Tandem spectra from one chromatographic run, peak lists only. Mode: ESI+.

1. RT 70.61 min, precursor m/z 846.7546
large at m/z 547.5099 549.4721 575.5452 601.5524 829.7994.
small at m/z 573.5233 577.4991 603.6506 811.7457 829.1255.

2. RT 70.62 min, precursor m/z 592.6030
large at m/z 270.2795 298.3108 310.3472 326.3421 354.3736.
small at m/z 95.0854 109.1012 282.3159 336.3631 338.3786 382.4047.

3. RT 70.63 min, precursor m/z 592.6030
large at m/z 270.3034 298.3451 310.3517 326.3674 354.4142 382.4249.
small at m/z 282.3458 327.0827 336.4093 338.4094 364.4031 574.6794.

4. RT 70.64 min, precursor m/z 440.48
large at m/z 300.3135 328.3580 356.3868.
small at m/z 282.3336 300.9844 314.3161 329.0779 338.3423 370.3993 384.4078.

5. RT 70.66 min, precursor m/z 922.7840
large at m/z 575.5983 601.6046 603.6326 623.6165 651.6420 905.8585.
small at m/z 285.2202 313.3022 339.3579 549.5748 573.5847 595.5692 599.6913 621.7561 625.6354 649.6371 677.6683 887.9005.

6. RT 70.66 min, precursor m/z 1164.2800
large at m/z 580.7643 581.7575 582.7322 583.6976 584.6813.

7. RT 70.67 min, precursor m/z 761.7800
large at m/z 184.0735.
small at m/z 185.0771.

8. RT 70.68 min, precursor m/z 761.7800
large at m/z 184.0163 725.8141 743.8220 744.7952.
small at m/z 185.0068 257.2106 491.5866 685.7441 687.7318 701.7457 702.8194 705.8177 707.9205 715.8846 726.8214 727.9008 729.9644 742.8509.

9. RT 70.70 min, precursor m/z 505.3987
large at m/z 95.0850 97.1010 109.1008 111.1172 123.1164 137.1327 151.1485 165.1650 223.0472 245.0685 289.9279 312.6620 343.2878 373.2187 443.4193 454.9683.

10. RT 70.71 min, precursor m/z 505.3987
large at m/z 151.1748 193.1678 445.6872 487.5516.
small at m/z 109.1429 165.1529 203.2598 253.0442 265.0246 309.3724 351.3138 365.2576 375.3447 392.8651 407.4066 431.8631 470.4492 488.4221.

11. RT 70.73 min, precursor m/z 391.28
large at m/z 113.0760 148.9990 166.9964 279.1089.
small at m/z 71.0953 260.3272 261.1528 279.7573 373.3039.

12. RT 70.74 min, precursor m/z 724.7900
large at m/z 688.7437 689.7653 706.8594.
small at m/z 361.3745 364.2609 669.6807 671.8688 706.1558 707.7788.

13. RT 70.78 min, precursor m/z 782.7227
large at m/z 495.4465 509.4514 523.4836 537.4918 551.5234.
small at m/z 481.4152 510.1462 565.5145 726.6579 763.8916 764.7783.

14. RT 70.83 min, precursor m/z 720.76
large at m/z 184.0735.
small at m/z 109.1011 111.1171 123.1167 155.1187 183.1644 191.0248 194.0499 298.3110 354.3724 380.4091 452.4985 543.9664 607.6607 618.6354 685.7241 702.7513.

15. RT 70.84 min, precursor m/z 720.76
large at m/z 685.7650 702.8834 703.7289.
small at m/z 255.1642 269.2276 283.2139 297.2747 311.3315 325.4029 339.3776 353.3372 367.3959 395.4373 409.4075 451.3915 507.5073 667.7609 701.7855.

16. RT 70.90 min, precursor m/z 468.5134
large at m/z 338.3788 340.3942 356.3893 468.5143.
small at m/z 272.2953 282.3160 324.3631 339.3865 412.4519 424.4878.

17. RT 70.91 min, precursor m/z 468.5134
large at m/z 339.4208.
small at m/z 272.3184 282.3548 300.3455.

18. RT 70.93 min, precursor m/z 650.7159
large at m/z 310.3778 633.0013 633.7765.
small at m/z 139.0759 153.1244 155.1688 295.3413 300.3347 311.3391 323.4016 326.3908 328.3556 356.4338 368.4074 370.3888 398.4103 620.8428 632.2676.

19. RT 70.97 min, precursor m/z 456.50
large at m/z 300.3263 301.3297 302.3329.
small at m/z 312.3538 340.3806.

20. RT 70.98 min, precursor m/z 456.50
large at m/z 300.3955 301.3805 302.3688.

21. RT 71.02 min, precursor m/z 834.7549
large at m/z 535.5211 549.5400 561.5829 563.5477 575.5740 577.5576 589.5776 817.7436.
small at m/z 507.4940 521.4510 537.5412 547.5244 591.6740 603.6079.

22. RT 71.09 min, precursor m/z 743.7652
large at m/z 95.0853 97.1010 109.1011 111.1168 113.0597 121.1012 123.0806 123.1168 127.0754 137.0963 137.1327 151.1120 151.1483 155.1068 165.1640 169.1225 179.1433 725.7547.

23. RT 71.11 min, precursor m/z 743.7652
large at m/z 725.7501.
small at m/z 253.1965 281.2266 295.3237 309.2489 323.3053 351.4159 365.4139 379.4085 407.3926 435.4445 449.4066 473.3581 477.4492 491.5510 685.8198 687.7587 707.7563.

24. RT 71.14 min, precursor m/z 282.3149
large at m/z 247.2750 264.3237 265.3174.
small at m/z 128.1455 151.9801 177.2170 184.2390 198.0954 206.1587 207.2122 208.2026 222.1100 224.2804.

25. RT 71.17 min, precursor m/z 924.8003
large at m/z 575.6298 577.6394 625.6255 651.6732 653.6686 907.9061.
small at m/z 313.3181 339.3740 578.6115 579.6016 597.5639 601.6208 603.6595 627.6365 631.6740 889.9250.

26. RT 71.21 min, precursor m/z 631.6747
large at m/z 613.7602.
small at m/z 151.1702 193.2181 365.3890 379.4693 393.4381 407.4703 421.4842 449.4753 463.5212 477.6543 491.6650 505.5627 533.6469 547.7361 561.6622 612.8444 614.6994.

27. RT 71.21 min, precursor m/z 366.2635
large at m/z 197.0601.
small at m/z 137.1524 142.9045 169.0544 257.0800 296.9954 321.2991 366.2647.

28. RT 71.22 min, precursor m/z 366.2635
large at m/z 88.1049 296.3302 309.0622 311.1618 339.0746 340.1694 348.2667 349.3203.
small at m/z 141.1629 169.1375 207.2655 248.9262 278.2678 306.7875 310.3576 320.3229 324.6863 343.1730.

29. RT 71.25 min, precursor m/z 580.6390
large at m/z 562.7548 563.7265.
small at m/z 520.7108.

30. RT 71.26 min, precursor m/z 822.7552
large at m/z 523.5347 549.5684 551.5550 577.5830.
small at m/z 495.5220 521.5836 535.5599 537.5609 550.3696 563.5541 805.7761.

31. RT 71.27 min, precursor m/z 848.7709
large at m/z 549.5516 575.6362 577.5875 603.6058 831.8071.
small at m/z 521.5464.

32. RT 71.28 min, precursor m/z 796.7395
large at m/z 523.5741 551.6001.
small at m/z 495.5453 509.5674 524.4206 537.6176 579.6219.

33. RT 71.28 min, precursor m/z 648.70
large at m/z 648.7026.
small at m/z 312.3268 326.3429 340.3582 341.3616.

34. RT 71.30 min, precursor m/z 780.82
large at m/z 389.4201 392.2742 509.4796 521.5308 535.6112 639.7240 673.7724 709.8023 715.7606 717.8340 727.9365 729.8835 745.1929 745.9023 761.8857 762.9304 763.8190.
small at m/z 420.3904.

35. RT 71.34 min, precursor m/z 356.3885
large at m/z 338.3984.
small at m/z 300.3882 339.3352.

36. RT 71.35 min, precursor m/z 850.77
large at m/z 549.6003 550.5825 551.5345 576.6363 577.6379 578.6428 579.5910 604.6562 605.6265 833.8655.
small at m/z 521.5213 522.5545 523.5495 552.5074 553.5869 575.6206 603.6290 833.1126.

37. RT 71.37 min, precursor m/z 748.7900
large at m/z 713.8398 731.8346.
small at m/z 464.5405 492.5714 655.7973 674.8524 695.8198 713.0183 714.5209 730.9583.

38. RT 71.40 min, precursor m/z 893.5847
large at m/z 501.5496 519.5124 875.9480.
small at m/z 339.9720 389.3941 457.2863 520.1962 580.8079 819.7250 858.8787 866.0304 875.1605 876.7479.

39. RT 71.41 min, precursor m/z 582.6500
large at m/z 563.7351.
small at m/z 564.7068.

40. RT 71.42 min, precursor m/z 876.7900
large at m/z 575.6347 576.6504 577.6002 578.5767 579.5420 602.6656 603.6088 604.5980 605.5910 859.8716.
small at m/z 547.5503 548.5810 549.5446 550.5476 601.6588 631.6199 841.8512 858.9289.

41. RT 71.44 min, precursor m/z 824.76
large at m/z 523.5550 524.5640 525.5434 549.5859 550.6031 551.5916 552.5854 553.5791 578.6200 579.6171 807.8940.
small at m/z 495.4970 522.5473 537.5684 538.5975 565.5917 577.5958 806.9517.

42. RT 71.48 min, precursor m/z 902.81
large at m/z 601.6099 602.6094 603.5768 604.5649 605.5544 885.8665.
small at m/z 630.5862 631.6249 867.9343 884.9384.

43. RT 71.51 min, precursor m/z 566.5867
large at m/z 282.3158 296.3314 520.5815.
small at m/z 268.3001.

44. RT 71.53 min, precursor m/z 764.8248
large at m/z 711.8609 729.8688 746.9568 747.9064.
small at m/z 465.5450 467.2859 493.6912 579.6244 623.7327 688.9799 689.9203 701.9136 703.9363 708.8798 709.7409 746.3374.

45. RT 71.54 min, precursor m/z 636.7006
large at m/z 300.3264 636.7019.
small at m/z 282.3159 296.3315 324.3622 328.3577 338.3789 352.3943 356.3892 575.6120 604.6388 618.6924.

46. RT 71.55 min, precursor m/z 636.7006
large at m/z 296.3357 300.3336 338.3900 352.4242 356.4288 618.7178.
small at m/z 328.3963 357.4099 575.6684 590.7145 604.7206 619.6851.

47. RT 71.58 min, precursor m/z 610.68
large at m/z 354.0180 591.6082 592.2267.
small at m/z 296.8911 297.9542 352.9467.

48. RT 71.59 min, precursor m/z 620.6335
large at m/z 298.3110 338.3790 354.3738 382.4049.
small at m/z 95.0854 282.3160 326.3424 364.3943.

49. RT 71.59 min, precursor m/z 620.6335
large at m/z 298.3731 354.4283 382.4482.
small at m/z 282.3460 308.3785 355.0655 364.4515 602.7557.

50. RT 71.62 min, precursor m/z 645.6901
large at m/z 449.4760 477.5352 505.5378 561.6370 589.6947 627.7108.
small at m/z 165.1655 281.3292 309.3510 351.3938 365.3734 393.4387 407.4292 435.4619 491.5971 533.5883 547.5936 575.6486.

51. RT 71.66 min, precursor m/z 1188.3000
large at m/z 580.7542 581.6205 608.7852 609.6055.

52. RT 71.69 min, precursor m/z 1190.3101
large at m/z 580.8804 581.7813 582.6857 608.9006 609.7953 610.7008.

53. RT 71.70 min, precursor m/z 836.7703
large at m/z 537.5373 549.5659 551.5424 563.5820 565.5504 577.5670 591.5953.
small at m/z 509.5018 523.5148 535.5511 564.3415 579.6727 819.8427.

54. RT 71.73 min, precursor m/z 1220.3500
large at m/z 608.9310 609.8824 610.8055 611.7297.
small at m/z 612.6931.

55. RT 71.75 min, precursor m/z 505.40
large at m/z 459.4915 487.4661 497.0839.
small at m/z 171.0770 193.1701 221.1634 241.2222 245.3102 267.1684 269.1588 283.0835 309.2734 411.3568 417.3261 447.4545 448.5215 488.3195 489.1640.

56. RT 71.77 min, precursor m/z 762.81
large at m/z 184.0735.
small at m/z 125.0001 185.0768 186.0789 744.7990.

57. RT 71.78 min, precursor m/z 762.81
large at m/z 727.8917 745.0920 745.8958.
small at m/z 184.0631 227.2462 255.2434 269.3281 283.3434 297.3427 311.2889 325.3258 339.3330 367.4283 395.4579 409.5012 577.6207 709.9274 744.2595.

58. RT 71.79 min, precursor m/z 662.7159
large at m/z 340.3576 662.7187.
small at m/z 109.1011 284.2947 326.3420 356.3888.

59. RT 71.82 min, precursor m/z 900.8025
large at m/z 551.5341 577.5211 601.5339 603.5242 627.5635 865.7889 883.8188.
small at m/z 289.2560 313.2649 549.5014 573.5102 575.5401 599.5406 605.5526 629.5744 631.6019 633.6201 655.5853.

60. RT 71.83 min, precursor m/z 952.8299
large at m/z 603.6531 653.6315 935.9391.
small at m/z 315.3207 339.3556 601.6275 605.6744 606.6575 607.6403 625.7429 627.6513 629.6528 655.6296 679.6619 917.9042 935.2411.

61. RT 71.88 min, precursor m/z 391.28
large at m/z 113.0824 148.9818 167.0831 279.1160.
small at m/z 261.0358 373.4497.

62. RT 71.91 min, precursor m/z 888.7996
large at m/z 575.5791 577.6157 589.6113 591.6149 601.6246 603.6197 615.6449 617.6353 871.9173.
small at m/z 561.5946 563.5974 587.6158 605.6418 629.6443 631.6712 643.6454 853.9440 871.2975.

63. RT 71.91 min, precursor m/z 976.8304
large at m/z 95.0853 109.1012 121.1013 135.1171 608.6712 609.6738 629.5512 653.5513 679.5671.
small at m/z 91.0541 93.0698 107.0853 119.0856 123.1170 131.0856 265.2529 603.5364 631.5661.

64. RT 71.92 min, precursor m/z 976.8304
large at m/z 629.6062 679.6100 961.8935.
small at m/z 339.3206 601.5971 603.6102 608.7570 609.7377 627.6091 631.6512 632.6287 633.6382 651.6101 653.6212 655.6344 681.6136 707.6523 943.9224.

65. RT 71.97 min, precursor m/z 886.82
large at m/z 603.6037 604.6425 841.1283 869.0583 870.0467.
small at m/z 184.1929 587.6416 589.6516 601.6912 602.6091 632.8221 701.6763 783.0825 787.0384 827.0092 828.9961 851.2437 868.3948.

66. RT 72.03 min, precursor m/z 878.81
large at m/z 577.6838 578.6476 579.4888 604.6245 605.5535 861.8383.
small at m/z 549.5345 550.5455 551.5241 603.6441 606.5664 607.5621 632.5984 633.6170 861.0278.

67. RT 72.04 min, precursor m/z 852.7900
large at m/z 551.6414 552.6528 553.5803 577.7762 578.6799 579.5676.
small at m/z 523.5566 524.5647 525.5749 549.6917 550.6387 580.5104 581.5734 605.6957 606.6642 607.6627 835.9235.

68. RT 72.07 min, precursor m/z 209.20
large at m/z 149.0475 167.1412 191.0313.
small at m/z 139.1495 151.0944.

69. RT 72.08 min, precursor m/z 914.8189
large at m/z 577.5463 591.5627 615.5503 641.5501 879.8062 897.8474.
small at m/z 563.4960 565.5079 589.5059 601.5417 603.5453 613.5838 617.5722 627.5638 629.5535 643.6117 655.5780 897.2228.

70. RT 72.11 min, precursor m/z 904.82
large at m/z 603.6385 604.5969 605.5341 887.8442.
small at m/z 576.5499 577.5446 606.5249 631.6412 632.6135 633.6278 869.7990 886.9148.

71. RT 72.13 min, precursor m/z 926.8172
large at m/z 605.6479 625.6172 627.6259 909.9050.
small at m/z 269.2800 287.2657 339.3419 341.3773 577.6037 579.6348 603.6641 606.3094 653.6226 891.8726.

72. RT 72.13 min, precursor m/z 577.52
large at m/z 95.0853 97.1010 109.1012 121.1012 123.1169 135.1170 265.2528 577.5194.
small at m/z 93.0697 107.0854 111.1167 137.1326 149.1327 151.1483 163.1483 165.1640 239.2374 247.2422.

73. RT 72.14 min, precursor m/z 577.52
large at m/z 239.2051 247.2465 265.2501 313.2870 321.2935.
small at m/z 121.0566 123.0586 135.1133 137.0800 149.1527 151.1531 163.1309 165.1244 237.2357 293.2483 341.3053 503.4728 559.5804.

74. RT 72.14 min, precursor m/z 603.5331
large at m/z 95.0854 97.1010 109.1012 111.1168 121.1013 123.1169 135.1170 149.1327 247.2424 265.2529 603.5351.
small at m/z 93.0697 107.0855 137.1327 139.1120 151.1484 163.1484 165.1640.

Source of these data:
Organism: Homo sapiens
Instrument: LTQ Orbitrap Velos
Study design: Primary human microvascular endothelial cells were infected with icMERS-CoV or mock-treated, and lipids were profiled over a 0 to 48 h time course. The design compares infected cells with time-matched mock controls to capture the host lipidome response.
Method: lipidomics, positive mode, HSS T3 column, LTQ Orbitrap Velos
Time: 36 h
Material: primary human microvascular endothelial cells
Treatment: mock infection
Extract: MPLEx chloroform phase (lipids)
Study: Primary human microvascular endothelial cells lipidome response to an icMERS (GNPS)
